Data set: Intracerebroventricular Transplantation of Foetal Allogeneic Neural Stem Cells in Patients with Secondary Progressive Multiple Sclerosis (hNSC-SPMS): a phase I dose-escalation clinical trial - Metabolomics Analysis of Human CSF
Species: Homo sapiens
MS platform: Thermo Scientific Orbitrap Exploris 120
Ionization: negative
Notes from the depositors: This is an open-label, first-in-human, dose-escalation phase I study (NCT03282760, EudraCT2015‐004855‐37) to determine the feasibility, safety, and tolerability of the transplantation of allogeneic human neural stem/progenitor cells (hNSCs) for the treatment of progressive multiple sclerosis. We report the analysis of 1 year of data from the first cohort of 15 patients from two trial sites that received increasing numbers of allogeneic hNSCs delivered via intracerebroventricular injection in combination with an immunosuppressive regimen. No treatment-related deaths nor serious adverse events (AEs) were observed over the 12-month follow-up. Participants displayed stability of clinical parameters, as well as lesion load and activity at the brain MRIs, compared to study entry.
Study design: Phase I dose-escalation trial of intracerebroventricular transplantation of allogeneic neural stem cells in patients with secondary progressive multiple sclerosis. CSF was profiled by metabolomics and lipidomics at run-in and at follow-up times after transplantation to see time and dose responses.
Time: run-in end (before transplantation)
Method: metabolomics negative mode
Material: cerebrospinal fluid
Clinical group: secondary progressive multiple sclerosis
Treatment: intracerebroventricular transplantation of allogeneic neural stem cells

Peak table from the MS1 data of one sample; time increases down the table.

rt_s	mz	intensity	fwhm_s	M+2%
186	821.1165	4.2e5	2	72
186	884.1119	2.1e5	1	58
186	201.9575	1.5e5	6	-
186	242.1762	1.5e5	1	-
186	412.3433	1.5e5	1	-
186	783.0903	1.2e5	2	-
186	781.0942	1.0e5	2	-
186	388.2985	9.0e4	1	-
186	902.5219	8.8e4	5	-
186	524.1343	7.0e4	2	-
186	375.0246	6.3e4	2	-
186	248.5817	1.1e5	9	-
186	140.9861	7.8e4	5	-
186	179.0562	7.1e4	3	-
186	357.0139	6.7e4	5	-
187	445.0848	1.1e6	2	20
187	224.0280	6.5e5	4	-
187	225.0251	5.5e5	3	-
187	519.3907	3.6e5	13	-
187	385.1181	3.5e5	2	17
187	371.0659	3.0e5	2	-
187	99.9257	2.9e5	1	-
187	225.0620	1.7e5	2	-
187	441.2630	1.3e5	4	-
187	300.0258	1.2e5	3	-
187	505.1060	1.2e5	2	-
187	505.0515	1.1e5	5	-
187	701.5942	9.3e4	4	-
187	463.0956	8.6e4	1	-
187	163.0401	7.9e4	4	-
187	669.2982	7.8e4	3	-
187	421.0949	6.4e4	2	-
187	299.0265	7.7e5	2	-
187	167.0377	2.8e5	12	-
187	522.1373	2.5e5	11	-
187	423.0741	2.1e5	19	-
187	241.0390	1.3e5	2	-
187	301.0233	1.0e5	2	-
187	870.1659	9.5e4	6	-
187	128.0354	7.4e4	11	-
187	121.0295	7.1e4	10	-
187	474.3882	6.4e4	5	-
187	551.1299	3.9e5	2	-
187	491.3589	2.8e5	2	-
187	552.1298	2.4e5	1	-
187	467.3146	1.8e5	2	-
187	129.0557	1.0e5	12	-
188	614.1254	4.5e5	2	27
188	521.1006	2.0e5	1	-
188	389.0400	1.7e5	1	-
188	519.1038	1.3e5	2	-
188	599.5260	1.1e5	1	-
188	465.0734	7.7e4	1	-
188	113.9890	6.2e4	10	-
188	877.5088	6.1e4	10	-
188	118.9327	5.9e5	6	-
188	136.8632	2.6e5	12	-
188	236.0962	2.2e5	11	-
188	241.0723	7.7e4	1	-
188	595.1018	7.9e5	2	32
188	729.6255	4.7e5	2	14
188	337.2361	4.3e5	2	-
188	419.1514	2.0e5	8	-
188	658.0976	1.9e5	2	39
188	536.3809	1.7e5	10	-
188	279.1636	9.6e4	8	-
188	874.1428	6.6e4	2	-
188	353.2002	6.4e4	12	-
188	395.2930	6.3e4	2	-
188	257.1758	6.3e4	3	-
188	631.0784	7.6e5	2	66
188	417.3406	6.9e5	4	-
188	159.9393	6.6e5	11	-
188	275.0544	4.9e5	9	-
188	561.4377	2.5e5	2	-
188	871.1652	1.3e5	3	-
188	323.2203	1.2e5	2	-
188	169.8336	1.2e5	2	-
188	167.8367	1.0e5	5	-
188	146.0347	6.3e4	7	-
189	511.4732	7.2e5	1	-
189	495.3178	3.2e5	2	-
189	533.4550	2.7e5	1	-
189	301.2384	2.1e5	1	-
189	161.9136	2.0e5	10	-
189	277.0513	1.9e5	5	-
189	313.1916	1.5e5	2	-
189	717.3567	1.3e5	2	-
189	485.2710	1.2e5	3	-
189	291.2096	1.2e5	2	-
189	613.5593	1.1e5	2	-
189	425.0710	1.1e5	10	-
189	134.0472	1.0e5	3	-
189	721.1278	8.6e4	4	99
189	395.1506	6.6e4	2	-
189	499.0895	9.1e5	11	-
189	343.1710	2.5e5	8	-
189	881.0832	1.0e5	2	-
189	393.2961	1.0e5	8	-
189	338.2396	8.5e4	3	-
189	919.0578	7.1e4	4	-
189	132.8679	7.9e5	2	-
189	790.0361	3.7e5	2	39
189	99.9257	2.8e5	2	-
189	311.2957	2.1e5	3	-
189	927.3399	2.1e5	1	56
189	791.3750	1.9e5	1	-
189	917.0596	1.2e5	2	-
189	882.0843	9.5e4	2	-
189	135.0425	7.8e4	13	-
189	903.5245	7.0e4	12	-
189	197.0223	6.5e4	5	-
189	84.9512	6.4e4	6	-
189	789.0354	4.6e5	2	-
189	160.9374	1.5e5	3	-
189	157.1234	1.1e5	3	-
189	214.8593	9.2e4	11	-
189	187.0976	6.3e4	9	-
190	734.0957	7.8e5	2	39
190	731.1209	6.9e5	2	46
190	717.1053	3.1e5	1	38
190	242.1761	1.6e5	2	-
190	806.1044	6.5e4	4	-
191	581.1403	3.3e5	5	26
191	500.0895	2.8e5	12	-
191	520.3935	1.1e5	2	-
191	595.1560	8.2e5	3	28
191	445.0848	6.8e5	4	22
191	598.1306	3.3e5	4	28
191	93.0206	1.3e5	1	-
191	893.1561	9.2e5	3	61
191	929.1326	8.9e5	3	98
191	368.2656	2.8e5	11	-
191	755.6412	2.2e5	2	-
191	956.1514	2.0e5	2	63
191	817.3908	1.4e5	1	-
191	521.3337	1.3e5	2	-
191	222.1248	8.5e4	5	-
191	898.1540	7.8e4	3	-
191	377.2365	5.5e5	2	-
191	341.1740	5.2e5	9	-
191	595.1018	3.2e5	2	-
191	363.2517	2.2e5	2	-
191	783.0925	2.1e5	2	35
191	782.0946	1.8e5	2	-
191	317.2254	1.6e5	1	-
191	443.3563	1.5e5	2	-
191	180.0336	1.4e5	12	-
191	587.4536	7.8e4	2	-
191	207.1058	7.4e4	2	-
191	372.0655	7.1e4	3	-
191	329.2883	7.1e4	10	-
191	327.2541	6.9e4	2	-
192	745.1183	3.2e5	2	41
192	781.0948	2.2e5	2	-
192	655.0681	9.7e4	3	-
192	153.8686	9.0e4	11	-
192	808.1137	7.3e4	2	-
192	656.0684	7.1e4	2	-
192	306.2011	6.5e4	11	-
192	130.9573	6.7e4	10	-
192	337.3114	9.3e4	3	-
192	641.1071	1.1e5	2	-
192	873.1423	9.7e4	2	-
193	631.0784	7.8e5	2	59
193	655.1229	4.0e5	1	36
193	861.0886	8.9e4	1	-
193	256.8463	7.5e4	9	-
193	857.0926	2.4e5	2	87
193	141.0169	8.4e5	6	-
193	365.2185	5.9e5	11	9
193	305.1974	4.7e5	13	-
193	512.3618	2.3e5	12	-
193	351.2028	1.6e5	14	-
193	425.1852	1.1e5	8	-
193	339.3268	9.7e4	4	-
193	871.1440	9.2e4	4	-
193	115.0401	8.2e4	12	-
193	300.0260	7.0e4	5	-
194	136.8917	1.1e6	4	-
194	159.9424	1.5e5	11	-
194	137.8919	1.4e5	2	-
194	66.0098	1.0e5	5	-
194	535.4128	8.2e4	3	-
194	421.1485	8.1e4	9	-
194	874.1435	7.9e4	5	-
194	817.1577	7.9e4	4	50
194	241.2173	6.3e4	11	-
194	685.1153	2.1e5	3	-
194	240.0772	7.7e4	2	-
194	255.0878	7.0e4	10	-
194	594.3753	8.5e4	4	-
194	172.9580	7.7e4	1	-
194	291.2000	7.2e4	6	-
194	445.2393	6.9e4	2	-
194	400.3069	1.0e6	2	-
194	583.2565	7.0e5	1	-
194	587.3393	4.7e5	2	38
194	641.5731	1.4e5	2	-
194	617.4822	1.3e5	2	-
